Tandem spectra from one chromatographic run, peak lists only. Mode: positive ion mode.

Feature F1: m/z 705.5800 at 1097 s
184.0735 (100), 185.0770 (26), 186.0778 (10), 125.0000 (2)

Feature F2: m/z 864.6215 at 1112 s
806.4969 (100), 733.5341 (26), 805.5094 (26), 846.6497 (19), 732.5240 (8), 522.5203 (6), 804.4359 (6), 855.8263 (4), 679.5435 (4), 833.1507 (3), 728.6542 (3), 697.6726 (3), 773.5286 (2), 540.5179 (2)

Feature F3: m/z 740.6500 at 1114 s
183.9421 (100), 710.6527 (36), 184.9732 (25), 722.5839 (15), 185.9845 (10), 520.4361 (4), 599.4289 (3), 555.5333 (3), 711.4583 (2), 721.8630 (2)

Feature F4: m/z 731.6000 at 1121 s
184.0735 (100), 185.0771 (27), 186.0779 (10), 124.9999 (2)

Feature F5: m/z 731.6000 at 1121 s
184.0486 (100), 185.0583 (29), 713.5641 (19), 186.0526 (12)

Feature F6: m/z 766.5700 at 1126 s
625.5241 (100), 184.0372 (87), 624.5323 (43), 623.5409 (9)

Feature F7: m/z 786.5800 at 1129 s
184.0737 (100), 185.0772 (41), 186.0780 (40), 187.0816 (8), 125.0000 (4), 645.4867 (3)

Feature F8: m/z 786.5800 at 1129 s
184.0125 (100), 186.0063 (42), 185.0124 (40), 645.4404 (14), 743.4771 (13), 187.0703 (8)

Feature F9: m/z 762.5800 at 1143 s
184.0736 (100), 186.0779 (48), 185.0771 (46), 187.0815 (11), 124.9997 (5)

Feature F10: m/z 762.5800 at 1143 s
184.0222 (100), 185.0366 (51), 186.0159 (46), 186.9927 (10)

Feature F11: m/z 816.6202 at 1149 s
758.5516 (100), 675.3481 (19), 631.5157 (13), 184.0609 (5), 781.3975 (5), 505.3917 (3)

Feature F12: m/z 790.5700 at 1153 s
184.0471 (100), 649.5386 (31), 605.5331 (21), 550.3413 (14), 502.3234 (8), 662.5893 (7), 478.3521 (5), 650.6948 (4), 504.3686 (3), 480.4019 (3), 731.5676 (2), 503.3712 (2)

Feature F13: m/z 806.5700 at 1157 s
623.5020 (100), 747.4940 (62), 146.9819 (52), 806.5677 (40), 601.5199 (29), 184.0736 (16), 465.2372 (3)

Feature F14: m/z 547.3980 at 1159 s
305.1575 (100), 435.1686 (50), 323.1164 (23), 192.9749 (3)

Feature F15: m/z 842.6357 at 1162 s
659.5012 (100), 184.0735 (53), 146.9819 (41), 637.5236 (19), 783.4931 (10), 513.2305 (4), 129.1052 (4), 273.1643 (4), 259.2330 (3), 424.2824 (3), 156.0512 (3), 780.5091 (3), 434.9594 (3), 211.9145 (3), 234.9643 (3), 103.0056 (3), 373.8369 (3), 297.0604 (3)

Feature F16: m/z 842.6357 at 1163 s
783.4498 (100), 784.4902 (43), 659.4662 (17), 657.6108 (2)

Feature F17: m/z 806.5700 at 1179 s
623.5024 (100), 747.4944 (59), 146.9820 (43), 806.5682 (36), 601.5203 (24), 184.0737 (10), 491.2542 (3)

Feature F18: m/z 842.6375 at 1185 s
784.6436 (100), 783.5295 (58), 184.0594 (32), 657.7076 (9), 782.6334 (8), 458.3408 (6), 701.6310 (5), 659.5496 (4), 550.3707 (4), 789.8610 (2), 824.6725 (2), 790.5386 (2)

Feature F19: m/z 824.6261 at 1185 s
184.0735 (100), 185.0772 (23), 198.0889 (19), 186.0778 (6), 593.7402 (5), 781.4818 (5), 749.6477 (4), 618.0251 (4), 765.7269 (4), 157.1060 (4), 814.9939 (4), 257.0523 (4), 130.0129 (4), 500.9254 (4), 392.8784 (4), 162.1341 (4), 128.9848 (3)

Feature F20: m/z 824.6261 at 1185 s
765.5857 (100), 766.5470 (61), 184.1351 (11), 683.2201 (6), 764.4828 (6), 185.1016 (6), 641.5322 (5), 506.3537 (5), 671.9600 (4), 788.7151 (4), 682.5020 (4), 806.7426 (4), 739.5734 (4), 688.5018 (3), 526.4192 (3), 795.5674 (3), 528.3890 (3), 794.4967 (3), 529.4085 (3), 601.5775 (2), 761.6590 (2), 198.1212 (2), 704.3842 (2)

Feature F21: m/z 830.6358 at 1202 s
771.4864 (100), 772.5779 (25), 647.4905 (17), 184.0348 (12), 794.7116 (4), 812.6880 (4), 790.6663 (3), 504.3302 (3), 791.6167 (3), 185.1009 (3)

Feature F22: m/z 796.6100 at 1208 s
183.9492 (100), 184.9709 (17), 736.4131 (11), 737.4794 (3), 612.5309 (3), 185.9664 (2)

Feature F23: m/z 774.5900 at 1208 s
184.0209 (100), 185.0144 (25), 390.2440 (23), 385.2491 (7), 186.0316 (6), 650.5231 (4), 756.3680 (4), 649.5059 (2)

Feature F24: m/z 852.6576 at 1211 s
794.6688 (100), 793.5562 (24), 834.5428 (11), 792.6105 (10), 669.7990 (7), 464.5217 (6), 579.6359 (6), 791.3558 (5), 832.5301 (5), 835.7289 (5), 478.5823 (5), 490.5046 (5), 824.1103 (5), 797.1672 (5), 674.7499 (5), 784.6971 (4), 767.6229 (4), 763.5977 (4), 568.5116 (4), 818.5411 (3), 804.3127 (3), 764.9459 (3), 816.0303 (3), 505.1982 (3), 541.2753 (3), 309.3318 (2), 364.6858 (2), 807.8427 (2)

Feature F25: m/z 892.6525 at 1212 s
834.5377 (100), 833.4146 (20), 490.2891 (13), 611.5538 (7), 491.3942 (3)

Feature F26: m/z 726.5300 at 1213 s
365.2412 (100), 364.2524 (92), 366.2222 (41), 362.2745 (35), 708.5020 (25), 361.2720 (20), 363.2764 (18), 707.5200 (17), 266.2595 (3), 267.3311 (3)

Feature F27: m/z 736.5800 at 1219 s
184.0736 (100), 185.0771 (25), 186.0778 (10), 125.0000 (3)

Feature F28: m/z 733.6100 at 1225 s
184.0734 (100), 185.0770 (26), 186.0778 (10), 124.9999 (2)

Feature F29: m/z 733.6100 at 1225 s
184.0255 (100), 185.0353 (35), 715.6204 (19), 186.0306 (12)

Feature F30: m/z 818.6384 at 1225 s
760.5759 (100), 183.9937 (44), 759.4791 (23), 633.6638 (10), 677.5974 (5), 690.2866 (3), 524.4423 (2)

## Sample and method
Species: Homo sapiens
Instrument: LTQ Velos ETD
Clinical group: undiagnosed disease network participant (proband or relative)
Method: LC-MS/MS lipidomics, positive mode
Material: blood plasma
Title: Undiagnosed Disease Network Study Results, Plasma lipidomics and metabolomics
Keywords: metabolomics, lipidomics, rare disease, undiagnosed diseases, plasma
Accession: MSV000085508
